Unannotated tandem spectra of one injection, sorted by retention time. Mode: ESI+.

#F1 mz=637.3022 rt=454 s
[147.0887 / 107 | 147.1150 / 291 | 148.1253 / 115 | 151.0050 / 104 | 189.1517 / 187 | 196.8651 / 120 | 239.0477 / 275 | 295.1183 / 113 | 337.0193 / 876 | 393.0828 / 761 | 394.0600 / 95 | 394.0842 / 131 | 395.0985 / 96 | 469.1129 / 197 | 525.1339 / 222 | 525.1823 / 999 | 526.1844 / 210 | 581.1234 / 102 | 581.1600 / 157 | 581.2419 / 930 | 582.2065 / 132 | 582.2528 / 536]

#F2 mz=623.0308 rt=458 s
[245.9367 / 67 | 269.9372 / 89 | 289.9450 / 129 | 291.9330 / 76 | 331.9573 / 174 | 351.9561 / 96 | 371.9667 / 68 | 373.9574 / 69 | 393.9703 / 296 | 395.9678 / 82 | 413.9772 / 190 | 414.9654 / 65 | 415.9686 / 166 | 455.9883 / 245 | 457.9825 / 110 | 475.9972 / 268 | 477.9890 / 441 | 478.9879 / 72 | 540.0071 / 999 | 541.0137 / 97 | 558.0182 / 306 | 623.0329 / 803]

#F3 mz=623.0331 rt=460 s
[269.9380 / 72 | 287.9478 / 68 | 289.9453 / 76 | 290.9263 / 72 | 291.9379 / 55 | 331.9535 / 135 | 351.9620 / 81 | 352.9424 / 55 | 393.9698 / 205 | 394.9662 / 56 | 413.9781 / 131 | 415.9715 / 159 | 455.9836 / 199 | 457.9800 / 75 | 475.9929 / 235 | 477.9879 / 358 | 478.9872 / 61 | 493.9996 / 55 | 540.0059 / 999 | 541.0093 / 96 | 558.0179 / 234 | 623.0310 / 731]

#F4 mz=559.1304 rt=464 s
[154.1242 / 552 | 154.9751 / 504 | 184.8918 / 457 | 185.8929 / 638 | 225.0159 / 523 | 225.0657 / 666 | 226.0455 / 466 | 231.0327 / 657 | 244.8549 / 571 | 285.0142 / 999 | 285.0490 / 466 | 286.8488 / 542 | 287.0320 / 457 | 300.0718 / 457 | 301.0131 / 476 | 301.0558 / 980 | 342.7661 / 580 | 342.7921 / 561 | 355.0815 / 685 | 359.0739 / 694 | 373.0996 / 504 | 384.7684 / 457]

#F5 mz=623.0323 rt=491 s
[125.9900 / 71 | 168.0047 / 75 | 287.9482 / 134 | 289.9432 / 98 | 329.9575 / 68 | 331.9496 / 211 | 351.9628 / 124 | 373.9671 / 84 | 393.9689 / 291 | 413.9763 / 239 | 415.9697 / 270 | 455.9806 / 301 | 457.9833 / 115 | 475.9938 / 277 | 477.9901 / 461 | 478.9945 / 69 | 539.9224 / 106 | 540.0078 / 999 | 540.9989 / 148 | 558.0167 / 371 | 559.0190 / 78 | 623.0341 / 841]

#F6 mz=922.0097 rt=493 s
[221.9313 / 23 | 236.8831 / 27 | 259.8865 / 24 | 294.9842 / 23 | 318.0049 / 26 | 340.9229 / 19 | 341.9399 / 29 | 362.9247 / 29 | 383.2035 / 23 | 420.9944 / 20 | 460.6911 / 24 | 534.1491 / 30 | 565.9865 / 26 | 625.8633 / 19 | 657.9796 / 27 | 677.9941 / 43 | 692.5901 / 22 | 744.5863 / 23 | 789.9072 / 22 | 789.9839 / 54 | 835.0805 / 20 | 922.0165 / 999]

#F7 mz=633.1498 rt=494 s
[145.1034 / 58 | 197.0797 / 62 | 223.0634 / 173 | 225.0394 / 118 | 226.0488 / 116 | 283.0307 / 56 | 284.8139 / 56 | 285.9903 / 58 | 287.0048 / 63 | 299.0647 / 111 | 300.0638 / 156 | 301.0235 / 89 | 301.0594 / 155 | 305.0204 / 57 | 355.0798 / 56 | 356.0649 / 95 | 357.0481 / 100 | 357.0751 / 121 | 358.0393 / 60 | 358.0658 / 89 | 361.0313 / 113 | 633.1491 / 999]

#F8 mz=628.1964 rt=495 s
[167.0587 / 114 | 223.0626 / 658 | 224.0612 / 203 | 225.0432 / 671 | 226.0355 / 97 | 284.9587 / 119 | 285.0121 / 317 | 286.0114 / 239 | 299.0579 / 818 | 300.0665 / 142 | 301.0569 / 215 | 302.9913 / 162 | 303.0262 / 147 | 355.0075 / 210 | 355.0712 / 999 | 356.0614 / 178 | 357.0698 / 219 | 359.0215 / 439 | 360.0299 / 167 | 371.0998 / 215 | 373.0906 / 246 | 446.7315 / 124]

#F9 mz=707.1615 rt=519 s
[167.0560 / 63 | 223.0686 / 135 | 224.0634 / 69 | 226.0370 / 83 | 284.8127 / 100 | 299.0489 / 96 | 300.0598 / 77 | 301.0575 / 71 | 302.0561 / 63 | 304.0114 / 44 | 305.0168 / 53 | 343.0117 / 62 | 355.0762 / 143 | 357.0649 / 180 | 358.9912 / 55 | 359.0211 / 55 | 359.0548 / 70 | 360.0285 / 52 | 361.0178 / 85 | 372.0980 / 56 | 373.0670 / 47 | 707.1681 / 999]

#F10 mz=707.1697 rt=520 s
[122.9921 / 82 | 213.1203 / 85 | 223.0608 / 86 | 224.0681 / 86 | 225.0553 / 97 | 239.0880 / 122 | 249.1284 / 82 | 284.8213 / 117 | 286.0074 / 102 | 287.0095 / 168 | 299.0636 / 172 | 301.0560 / 83 | 303.0179 / 129 | 339.8013 / 96 | 356.0852 / 102 | 357.0781 / 86 | 361.0267 / 103 | 371.0394 / 98 | 373.0729 / 90 | 373.1252 / 80 | 543.2427 / 87 | 707.1660 / 999]

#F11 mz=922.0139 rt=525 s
[177.0193 / 27 | 190.9040 / 53 | 203.9485 / 26 | 239.2317 / 27 | 252.0921 / 34 | 254.8203 / 28 | 267.2298 / 27 | 271.1152 / 49 | 284.8107 / 48 | 304.9719 / 29 | 335.9698 / 36 | 343.7702 / 29 | 348.7781 / 27 | 369.7880 / 40 | 371.8704 / 28 | 387.1920 / 27 | 413.9476 / 33 | 448.6830 / 34 | 531.4828 / 28 | 546.6458 / 27 | 789.9763 / 40 | 922.0108 / 999]

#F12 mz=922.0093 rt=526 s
[115.0754 / 43 | 158.9840 / 35 | 190.9018 / 42 | 191.9035 / 36 | 198.8344 / 33 | 204.9883 / 41 | 218.8697 / 32 | 232.0397 / 35 | 278.1972 / 34 | 284.8123 / 112 | 333.1672 / 35 | 342.7917 / 35 | 376.3098 / 42 | 384.7561 / 42 | 385.7586 / 33 | 472.1093 / 39 | 553.0660 / 35 | 678.9549 / 37 | 767.2984 / 38 | 789.9749 / 78 | 790.9932 / 37 | 922.0184 / 999]

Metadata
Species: Streptomyces sp. DE2E
Mass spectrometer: maXis
Preparation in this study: UltiMate 3000 UPLC, Kinetex 1.7 µm C18 column (50 x 2.1 mm), maXis Q-TOF (Bruker) with ESI.
Study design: Peptides from Streptomyces sp. DE2E were profiled by LC-MS/MS.
Method: C18 reversed phase, maXis Q-TOF, ESI
Study: Peptides Streptomyces sp. DE2E
